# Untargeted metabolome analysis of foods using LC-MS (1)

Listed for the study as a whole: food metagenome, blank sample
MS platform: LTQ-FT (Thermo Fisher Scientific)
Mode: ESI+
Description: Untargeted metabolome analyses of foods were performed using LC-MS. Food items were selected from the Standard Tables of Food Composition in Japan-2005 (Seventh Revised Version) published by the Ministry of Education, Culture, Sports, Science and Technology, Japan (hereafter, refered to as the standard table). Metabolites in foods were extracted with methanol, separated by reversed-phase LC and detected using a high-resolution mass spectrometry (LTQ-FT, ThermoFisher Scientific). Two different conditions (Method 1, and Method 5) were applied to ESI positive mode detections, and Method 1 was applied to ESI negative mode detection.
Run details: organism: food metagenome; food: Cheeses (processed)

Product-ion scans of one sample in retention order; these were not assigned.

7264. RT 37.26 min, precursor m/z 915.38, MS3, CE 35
m/z (Th): 591.384,689.249,799.399,817.505
Int.: 7.8,4.8,4.0,100.0

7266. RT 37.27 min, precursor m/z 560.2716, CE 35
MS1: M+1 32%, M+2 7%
m/z (Th): 245.190,246.213,316.128,317.142,392.232,393.209,413.262,489.325,542.307,543.356
Int.: 71.8,9.8,25.9,4.0,100.0,26.2,3.1,4.1,8.8,4.3

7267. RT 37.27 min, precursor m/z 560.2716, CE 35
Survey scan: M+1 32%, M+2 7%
m/z (Th): 245.153,246.108,247.209,316.177,317.180,318.138,392.260,393.221,394.292,414.358,490.370,543.317
Int.: 50.4,40.3,3.8,12.4,19.6,3.7,49.3,100.0,18.6,3.4,3.4,15.5

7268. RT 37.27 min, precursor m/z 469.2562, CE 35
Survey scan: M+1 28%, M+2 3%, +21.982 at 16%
m/z (Th): 157.026,245.105,259.204,276.321,287.164,304.185,305.201,313.231,322.247,410.144,433.376,452.336
Int.: 8.2,8.5,13.8,14.4,11.7,53.6,10.5,3.2,39.4,5.0,11.4,100.0

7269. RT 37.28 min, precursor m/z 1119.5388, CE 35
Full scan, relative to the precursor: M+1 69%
m/z (Th): 418.932,520.391,525.051,623.372,660.602,694.688,695.674,776.511,794.316,804.191,816.693,822.486,824.310,850.572,851.234,920.927,936.408,937.750,953.060,990.499,1030.974,1067.365,1083.161,1084.004,1101.577
Int.: 17.2,20.3,19.0,14.3,28.0,13.0,23.7,8.6,9.8,18.5,17.5,7.9,44.0,20.6,14.3,7.9,23.7,28.8,43.9,10.5,10.8,11.1,18.7,24.5,100.0

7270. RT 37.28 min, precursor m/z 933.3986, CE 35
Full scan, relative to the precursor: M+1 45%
m/z (Th): 424.262,553.403,591.353,609.162,636.353,651.325,654.378,689.205,707.276,734.258,752.248,758.496,759.477,799.504,817.600,835.451,897.341,915.374,916.353
Int.: 4.4,17.8,3.4,5.4,21.7,25.9,56.8,3.5,4.1,25.8,24.2,30.7,13.2,4.9,27.5,100.0,4.9,93.1,3.9

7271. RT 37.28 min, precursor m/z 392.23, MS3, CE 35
m/z (Th): 147.997,217.107,245.132,374.319
Int.: 3.3,15.8,100.0,5.4

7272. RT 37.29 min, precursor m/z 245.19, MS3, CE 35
m/z (Th): 69.947,103.342,115.988,147.984,199.145,217.126,227.124
Int.: 12.9,6.3,3.6,100.0,18.9,60.3,62.6

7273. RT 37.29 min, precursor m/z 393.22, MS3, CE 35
m/z (Th): 217.100,218.182,245.088,246.066,375.231
Int.: 10.7,13.1,62.6,100.0,11.7

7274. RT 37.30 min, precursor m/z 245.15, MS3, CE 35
m/z (Th): 69.905,130.193,148.058,201.114,217.134,227.119
Int.: 21.2,3.6,91.7,3.9,77.4,100.0

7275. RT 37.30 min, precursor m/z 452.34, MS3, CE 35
m/z (Th): 244.158,259.205,287.192,305.227,409.290,434.277,435.499
Int.: 8.9,100.0,43.5,69.7,3.9,3.7,3.5

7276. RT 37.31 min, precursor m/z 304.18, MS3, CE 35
m/z (Th): 112.046,138.913,216.140,244.109,245.116,259.187,262.179,275.708,276.318,287.232
Int.: 3.5,3.2,3.6,24.9,91.7,6.0,6.1,3.3,74.4,100.0

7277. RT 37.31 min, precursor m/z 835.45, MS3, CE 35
m/z (Th): 283.280,310.169,327.271,375.317,379.556,392.898,410.252,424.543,428.275,480.252,505.992,508.510,536.323,553.425,574.213,591.313,609.162,618.768,626.468,636.451,637.603,654.405,688.584,722.559,732.611,799.636,817.404,818.508
Int.: 7.8,4.1,24.2,5.0,4.4,5.7,4.0,8.1,4.5,4.7,8.8,4.6,16.0,54.3,5.1,19.2,30.6,19.2,11.2,36.3,7.0,89.9,4.4,10.8,4.4,8.8,100.0,19.7

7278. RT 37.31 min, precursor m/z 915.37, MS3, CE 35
m/z (Th): 591.249,799.569,816.983,817.585
Int.: 5.3,5.5,7.5,100.0

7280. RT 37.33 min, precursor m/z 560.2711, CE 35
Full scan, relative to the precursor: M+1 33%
m/z (Th): 245.113,246.121,247.119,316.158,317.262,318.304,392.248,393.242,394.276,414.319,490.382,543.270
Int.: 50.1,37.4,4.0,17.3,18.0,3.0,45.8,100.0,17.6,4.2,4.2,13.4

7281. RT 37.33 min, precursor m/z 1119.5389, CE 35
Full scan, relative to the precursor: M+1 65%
m/z (Th): 372.073,388.374,407.458,560.612,584.598,612.507,688.621,695.880,737.831,743.327,751.631,770.611,793.647,849.422,851.390,884.454,908.485,909.577,936.910,972.794,991.335,993.062,1020.524,1074.482,1080.967,1086.332,1100.404,1101.335
Int.: 24.4,40.3,100.0,48.8,26.2,32.6,23.9,38.9,18.5,24.5,15.4,39.4,46.6,72.6,29.4,20.9,21.7,27.6,96.7,49.2,19.4,16.7,65.5,26.1,63.9,63.4,15.5,20.4

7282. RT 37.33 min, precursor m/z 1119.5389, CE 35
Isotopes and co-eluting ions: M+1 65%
m/z (Th): 560.343,879.099,917.436,928.797,989.708,1062.856,1086.921,1088.252,1101.488
Int.: 100.0,3.0,3.0,4.2,3.3,4.9,4.3,6.9,5.2

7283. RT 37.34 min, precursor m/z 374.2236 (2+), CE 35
m/z (Th): 129.052,131.980,247.194,292.249,294.845,300.187,308.748,351.440,357.085,365.670,366.310,391.262,456.285,488.407,502.396,584.491,599.523,616.360,617.411,630.473,631.389,634.463
Int.: 3.0,6.0,4.7,24.9,4.6,8.5,38.5,7.6,35.7,76.8,7.4,15.1,56.3,3.2,5.7,7.0,3.6,100.0,10.1,6.3,4.3,3.2

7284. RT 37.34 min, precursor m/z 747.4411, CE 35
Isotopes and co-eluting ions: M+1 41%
m/z (Th): 226.175,340.405,357.305,391.349,456.378,616.383,729.592
Int.: 6.4,6.2,100.0,7.8,20.3,8.1,6.6

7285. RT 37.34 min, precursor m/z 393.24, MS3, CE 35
m/z (Th): 147.991,217.110,218.091,245.119,246.163,375.228
Int.: 6.4,13.6,20.1,69.1,100.0,11.4

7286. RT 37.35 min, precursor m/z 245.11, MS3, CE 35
m/z (Th): 148.052,199.128,200.220,217.062,227.037
Int.: 100.0,16.2,4.0,76.8,82.6

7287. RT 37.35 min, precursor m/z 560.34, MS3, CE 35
m/z (Th): 245.239,316.029,392.382,440.734,542.437
Int.: 29.9,4.9,100.0,17.5,15.7

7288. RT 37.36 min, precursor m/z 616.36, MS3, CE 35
m/z (Th): 292.124,391.212,446.370,453.527,464.444,481.418,500.337,517.382,563.568,581.475,588.469,598.441,599.476
Int.: 4.4,7.1,5.2,4.1,12.9,15.9,4.6,39.8,8.0,34.2,4.8,100.0,44.9

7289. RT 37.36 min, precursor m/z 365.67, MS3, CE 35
m/z (Th): 129.103,146.696,185.083,197.179,226.125,243.169,275.229,292.155,295.311,340.423,342.967,348.266,351.540,356.685,357.485,360.054
Int.: 5.3,5.6,6.0,18.2,4.0,14.2,13.2,31.0,7.3,29.7,21.4,3.1,39.9,100.0,11.4,6.9

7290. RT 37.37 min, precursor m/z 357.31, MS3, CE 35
m/z (Th): 198.049,226.090,243.229,260.035,339.186,340.250
Int.: 4.1,100.0,3.1,11.0,8.8,32.8

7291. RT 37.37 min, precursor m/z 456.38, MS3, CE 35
m/z (Th): 197.122,214.260,242.102,243.255,260.168,264.423,307.213,308.130,325.250,339.366,357.265,393.224,411.557,438.385
Int.: 29.6,4.1,86.1,51.8,83.5,12.8,10.9,12.0,24.3,4.1,100.0,5.0,11.3,47.2

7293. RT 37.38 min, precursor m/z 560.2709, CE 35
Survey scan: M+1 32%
m/z (Th): 245.108,246.121,247.117,316.179,317.206,392.248,393.255,394.332,414.413,490.395,543.373,544.362
Int.: 55.5,36.6,7.1,16.2,24.7,40.6,100.0,17.9,3.1,4.6,15.0,4.5

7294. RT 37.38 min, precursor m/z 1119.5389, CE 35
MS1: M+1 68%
m/z (Th): 464.260,560.571,676.547,691.625,741.331,769.711,810.630,818.495,828.612,829.388,838.209,840.559,853.026,879.650,909.433,920.137,937.726,972.602,1006.366,1016.693,1023.866,1071.539,1075.348,1076.476,1080.829,1083.702,1086.895,1088.021
Int.: 5.3,9.8,11.7,9.7,4.5,7.9,7.6,17.8,4.2,8.4,7.6,4.8,7.9,4.0,9.3,7.8,4.8,8.7,22.7,7.3,7.3,6.5,9.0,8.2,4.1,4.0,100.0,7.7

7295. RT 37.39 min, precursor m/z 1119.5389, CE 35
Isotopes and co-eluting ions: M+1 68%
m/z (Th): 391.848,466.267,518.658,526.935,560.355,859.961,902.062,974.740,992.598,1005.090,1036.384,1053.623,1064.925,1081.550,1082.840,1087.210,1087.951
Int.: 4.5,3.0,3.2,3.3,100.0,8.5,6.5,5.7,6.6,3.2,7.1,7.6,4.7,18.2,3.2,25.4,11.5

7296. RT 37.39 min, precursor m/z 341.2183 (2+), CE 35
m/z (Th): 229.224,267.195,275.678,284.297,303.199,309.637,311.725,318.302,323.529,324.312,332.617,333.332,436.211,453.320,470.353,533.232,550.449,567.470
Int.: 6.9,4.7,13.0,30.0,9.4,5.1,15.0,13.2,10.7,22.8,100.0,7.1,11.5,9.7,3.4,20.6,4.9,8.6

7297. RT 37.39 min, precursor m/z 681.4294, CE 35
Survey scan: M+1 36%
m/z (Th): 340.196,435.346,436.413,453.317,470.360,663.514
Int.: 10.8,14.4,7.7,100.0,18.5,4.6

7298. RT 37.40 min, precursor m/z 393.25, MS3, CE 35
m/z (Th): 148.007,217.002,218.108,245.043,246.059,375.225
Int.: 3.6,5.4,19.3,77.1,100.0,8.7

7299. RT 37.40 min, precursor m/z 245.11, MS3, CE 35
m/z (Th): 69.951,147.920,157.837,199.221,217.198,227.106
Int.: 9.3,100.0,3.4,10.9,27.2,71.1

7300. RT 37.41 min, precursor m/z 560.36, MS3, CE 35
m/z (Th): 245.134,316.297,374.224,392.188,542.409
Int.: 43.1,21.3,10.3,100.0,9.2

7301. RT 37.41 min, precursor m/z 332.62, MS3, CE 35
m/z (Th): 229.167,267.036,275.573,303.313,309.684,311.733,318.540,323.649,324.277
Int.: 11.3,11.6,5.5,6.0,16.1,14.6,16.3,100.0,27.8

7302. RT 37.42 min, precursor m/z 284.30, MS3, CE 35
m/z (Th): 85.951,129.055,131.893,183.001,211.099,226.154,227.741,229.335,238.842,261.272,275.479
Int.: 4.8,6.2,13.5,3.3,3.2,11.5,11.8,15.1,3.4,100.0,17.0

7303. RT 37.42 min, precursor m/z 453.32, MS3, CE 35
m/z (Th): 197.166,242.279,322.215,340.304,417.424,418.412,435.359,436.344
Int.: 6.1,12.9,5.5,3.6,5.2,11.8,100.0,71.4

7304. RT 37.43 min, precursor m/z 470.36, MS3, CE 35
m/z (Th): 211.294,229.143,242.169,342.198,342.860,453.558
Int.: 6.6,100.0,11.8,70.6,9.2,6.4

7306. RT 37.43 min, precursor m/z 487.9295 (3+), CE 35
m/z (Th): 316.138,426.510,432.139,461.067,464.557,565.403,573.879,574.483,638.889,639.649,647.651,648.557,696.091
Int.: 4.0,3.2,40.8,3.4,73.7,4.4,37.3,27.4,5.2,3.9,100.0,7.0,11.0

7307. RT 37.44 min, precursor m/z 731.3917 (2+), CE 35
m/z (Th): 316.205,565.274,574.053,581.589,616.140,638.537,639.184,641.347,647.487,648.121,656.530,657.275,665.651,674.428,696.158,713.935,714.579,722.878,723.588,788.329,821.540,915.522,1014.679,1129.613,1130.716,1146.651,1147.735,1230.639
Int.: 7.0,6.8,48.7,14.9,24.3,6.4,21.8,6.7,36.5,10.3,26.1,10.1,100.0,11.2,9.5,17.2,6.7,50.2,7.8,10.1,14.0,6.3,16.7,12.5,8.1,26.7,16.2,7.5

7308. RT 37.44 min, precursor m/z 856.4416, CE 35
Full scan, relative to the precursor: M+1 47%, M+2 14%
m/z (Th): 496.306,593.249,610.440,643.388,692.252,709.378
Int.: 4.5,3.2,11.2,100.0,4.9,19.4

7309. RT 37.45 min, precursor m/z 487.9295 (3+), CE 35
m/z (Th): 168.932,316.174,426.398,432.072,432.706,458.790,460.862,464.637,565.515,574.159,574.995,581.387,639.076,647.426,648.082,696.192,696.972
Int.: 4.1,3.4,5.1,49.2,6.4,5.5,4.5,100.0,3.6,77.0,9.8,3.8,11.5,59.6,64.4,14.3,3.4

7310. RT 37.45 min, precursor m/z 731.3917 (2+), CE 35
m/z (Th): 508.144,542.426,565.226,574.081,581.667,616.125,638.893,639.655,641.237,647.617,651.585,656.689,665.664,666.560,674.624,696.151,714.167,722.882,723.526,788.549,821.535,915.722,979.841,1014.668,1129.723,1146.619,1147.620,1230.685
Int.: 5.7,6.0,5.2,45.5,12.3,19.9,10.0,5.5,8.3,41.7,5.1,18.4,100.0,7.2,9.8,11.4,15.8,46.5,16.9,7.2,12.4,5.8,7.5,9.1,6.4,17.4,10.6,5.2

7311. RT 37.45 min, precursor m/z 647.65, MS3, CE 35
m/z (Th): 445.370,473.311,507.872,525.397,526.007,532.074,572.377,573.066,574.183,581.421,582.134,590.438,620.470,630.023,638.448,639.174
Int.: 3.2,11.6,3.2,5.6,5.7,14.4,13.3,9.6,20.5,57.0,27.1,5.5,3.7,10.2,23.9,100.0

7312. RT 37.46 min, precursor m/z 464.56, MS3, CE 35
m/z (Th): 199.185,217.141,218.142,245.070,246.074,303.983,337.819,383.140,387.818,402.802,404.061,410.478,412.020,416.608,425.786,426.986,432.327,449.453,450.121,452.802
Int.: 5.2,82.8,8.4,100.0,10.8,3.9,6.2,30.3,5.0,6.7,5.1,9.7,4.9,8.7,11.6,3.4,10.3,23.4,6.3,11.0

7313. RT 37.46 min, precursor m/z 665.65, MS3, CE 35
m/z (Th): 316.166,450.445,499.086,508.175,542.340,543.900,572.739,580.479,581.483,582.094,615.938,629.987,630.652,648.148,651.527,656.605
Int.: 3.5,3.2,6.7,10.0,10.2,6.1,19.7,6.4,16.4,5.0,6.4,9.0,4.2,8.4,4.2,100.0

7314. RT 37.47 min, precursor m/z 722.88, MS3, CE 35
m/z (Th): 245.068,508.022,524.376,542.338,556.987,565.503,572.699,573.900,601.082,620.956,621.638,624.654,629.987,639.262,641.286,647.486,652.082,656.684,657.556,659.464,665.530,673.557,687.283,705.621,709.064,713.264,713.935,714.786
Int.: 19.4,12.1,19.0,49.5,42.8,59.7,14.2,57.7,24.8,19.4,18.7,20.3,10.6,100.0,24.1,43.2,9.7,73.3,13.7,7.3,31.3,53.2,67.5,8.8,17.4,29.4,76.3,25.7

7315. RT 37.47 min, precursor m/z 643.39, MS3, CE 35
m/z (Th): 284.069,320.216,337.184,365.151,369.343,397.224,450.402,468.380,478.287,496.346,508.114,625.452
Int.: 24.7,4.9,3.3,11.5,14.6,56.7,5.1,22.8,24.5,100.0,4.0,14.7

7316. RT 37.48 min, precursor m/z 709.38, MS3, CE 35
m/z (Th): 379.343,397.263,478.409,496.399,560.993,565.372,575.425,579.340,593.352,610.525,664.346,673.873,674.523,681.529,691.312,692.375
Int.: 4.0,7.3,4.6,9.5,3.8,6.3,10.8,5.3,24.3,17.1,3.2,4.6,10.8,12.7,15.1,100.0

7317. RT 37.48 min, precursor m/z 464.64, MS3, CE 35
m/z (Th): 199.044,217.161,217.942,227.621,232.379,245.108,246.088,303.793,337.684,383.180,411.965,412.777,426.742,452.930,456.155
Int.: 3.3,60.4,13.1,3.1,4.2,100.0,12.5,4.9,5.7,5.7,36.1,6.4,4.4,16.2,9.9

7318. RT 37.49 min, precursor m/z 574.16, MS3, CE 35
m/z (Th): 226.982,326.128,375.220,415.455,443.339,445.660,458.777,460.874,461.509,473.114,474.532,481.200,493.950,498.892,508.039,508.925,516.825,525.914,555.851,556.463,557.068,565.516,566.362
Int.: 9.5,8.1,3.8,3.9,4.7,3.1,8.8,7.2,14.1,3.6,4.2,6.1,4.8,26.0,46.4,9.7,9.2,7.3,5.9,23.9,6.2,100.0,13.2
